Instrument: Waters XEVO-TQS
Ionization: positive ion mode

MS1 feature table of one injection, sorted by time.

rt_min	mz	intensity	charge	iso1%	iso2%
0.32	752.554	2.8e7	-	-	-
0.38	305.628	2.8e7	-	-	-
0.40	759.979	2.9e7	-	-	-
0.40	694.820	2.8e7	-	-	-
0.40	694.756	2.8e7	-	-	-
0.42	737.705	2.6e7	-	-	-
0.42	686.307	2.4e7	-	-	-
0.50	733.736	2.8e7	-	-	-
0.51	831.730	2.5e7	-	-	-
0.51	612.313	2.4e7	-	-	-
0.53	733.800	2.7e7	-	-	-
0.53	737.769	2.7e7	-	-	-
0.63	759.723	2.8e7	-	-	-
0.67	737.833	2.9e7	-	-	-
0.67	459.711	2.8e7	-	-	-
0.67	759.467	2.7e7	-	-	-
0.67	737.961	2.7e7	-	-	-
0.67	686.307	2.6e7	-	-	-
0.74	515.786	2.8e7	-	-	-
0.74	694.564	2.6e7	-	-	-
0.78	759.595	2.8e7	-	-	-
0.78	831.666	2.6e7	-	-	-
0.78	759.275	2.4e7	-	-	-
0.80	738.025	2.8e7	-	-	-
0.80	736.553	2.7e7	-	-	-
0.86	831.986	2.8e7	-	-	-
0.88	759.723	2.9e7	-	-	-
0.89	759.339	2.8e7	-	-	-
0.91	737.961	2.5e7	-	-	-
0.97	832.114	2.6e7	-	-	-
0.99	832.050	2.9e7	-	-	-
0.99	759.211	2.9e7	-	-	-
0.99	831.730	2.7e7	-	-	-
1.01	752.618	2.8e7	-	-	-
1.01	759.467	2.8e7	-	-	-
1.07	694.500	2.7e7	-	-	-
1.18	738.025	2.8e7	-	-	-
1.18	737.705	2.8e7	-	-	-
1.18	737.833	2.8e7	-	-	-
1.35	757.483	2.8e7	-	-	-
1.35	759.723	2.7e7	-	-	-
1.35	760.043	2.7e7	-	-	-
1.37	759.979	2.7e7	-	-	-
1.37	611.353	2.7e7	-	-	-
1.37	611.481	2.6e7	-	-	-
1.39	611.289	2.8e7	-	-	-
1.39	609.433	2.8e7	-	-	-
1.41	611.993	2.8e7	-	-	-
1.41	759.787	2.8e7	-	-	-
1.41	611.545	2.7e7	-	-	-
1.54	326.433	2.8e7	-	-	-
1.54	172.916	2.7e7	-	-	-
1.56	388.208	2.9e7	-	-	-
1.58	173.108	2.9e7	-	-	-
1.58	173.300	2.4e7	-	-	-
1.62	172.980	2.7e7	-	-	-
1.62	173.172	2.6e7	-	-	-
1.62	173.236	2.5e7	-	-	-
1.64	145.323	2.6e7	-	-	-
1.64	173.044	2.5e7	-	-	-
1.66	172.852	2.6e7	-	-	-
1.66	760.107	2.3e7	-	-	-
1.68	408.757	2.3e7	-	-	-
1.69	716.006	2.5e7	-	-	-
1.69	147.244	2.5e7	-	-	-
1.69	716.070	2.3e7	-	-	-
1.69	733.864	2.2e7	-	-	-
1.69	716.134	2.0e7	-	-	-
1.71	759.211	2.5e7	-	-	-
1.71	694.628	2.3e7	-	-	-
1.71	611.609	2.1e7	-	-	-
1.73	759.851	2.6e7	-	-	-
1.75	611.673	2.5e7	-	-	-
1.75	686.307	2.5e7	-	-	-
1.75	611.289	2.4e7	-	-	-
1.75	611.737	2.4e7	-	-	-
1.75	759.979	2.4e7	-	-	-
1.77	712.486	2.7e7	-	-	-
1.77	327.330	2.7e7	-	-	-
1.79	409.141	2.7e7	-	-	-
1.81	738.729	2.6e7	-	-	-
1.81	759.595	2.5e7	-	-	-
1.87	181.751	2.7e7	-	-	-
1.88	388.016	2.6e7	-	-	-
1.88	173.044	2.5e7	-	-	-
1.90	388.272	2.9e7	-	-	-
1.90	388.208	2.8e7	-	-	-
1.90	388.080	2.8e7	-	-	-
2.02	172.980	2.3e7	-	-	-
2.09	146.859	2.3e7	-	-	-
2.11	173.172	2.2e7	-	-	-
2.11	146.795	2.1e7	-	-	-
2.15	714.342	2.6e7	-	-	-
2.21	737.833	2.7e7	-	-	-
2.23	692.323	2.5e7	-	-	-
2.23	737.577	2.2e7	-	-	-
2.25	694.436	2.3e7	-	-	-
2.27	737.321	2.4e7	-	-	-
2.28	733.736	2.3e7	-	-	-
2.30	712.422	2.5e7	-	-	-
2.34	181.751	2.9e7	-	-	-
2.34	147.115	2.8e7	-	-	-
2.44	733.800	2.7e7	-	-	-
2.44	409.269	2.6e7	-	-	-
2.48	686.307	2.6e7	-	-	-
2.57	834.098	2.6e7	-	-	-
2.65	737.257	2.7e7	-	-	-
2.67	760.235	2.9e7	-	-	-
2.70	737.769	2.5e7	-	-	-
2.74	736.553	2.7e7	-	-	-
2.74	737.833	2.5e7	-	-	-
2.76	834.098	2.4e7	-	-	-
2.78	737.705	2.7e7	-	-	-
2.80	737.897	2.6e7	-	-	-
2.84	459.455	2.3e7	-	-	-
2.87	833.266	2.6e7	-	-	-
2.87	833.330	2.4e7	-	-	-
2.95	834.034	2.8e7	-	-	-
2.95	362.090	2.5e7	-	-	-
2.95	834.098	2.5e7	-	-	-
3.01	833.714	2.7e7	-	-	-
3.01	833.202	2.6e7	-	-	-
3.05	686.755	2.6e7	-	-	-
3.07	833.778	2.8e7	-	-	-
3.47	717.286	2.8e7	-	-	-
3.47	362.474	2.8e7	-	-	-
8.74	832.754	2.9e7	-	-	-
8.99	832.690	2.7e7	-	-	-
9.14	536.205	2.9e7	-	-	-
9.23	831.602	2.8e7	-	-	-
9.41	487.621	2.8e7	-	-	-
9.44	536.205	2.8e7	-	-	-
9.60	457.727	2.8e7	-	-	-
9.67	612.313	2.8e7	-	-	-
9.69	240.074	2.9e7	-	-	-
9.73	487.621	2.8e7	-	-	-
9.73	536.205	2.7e7	-	-	-
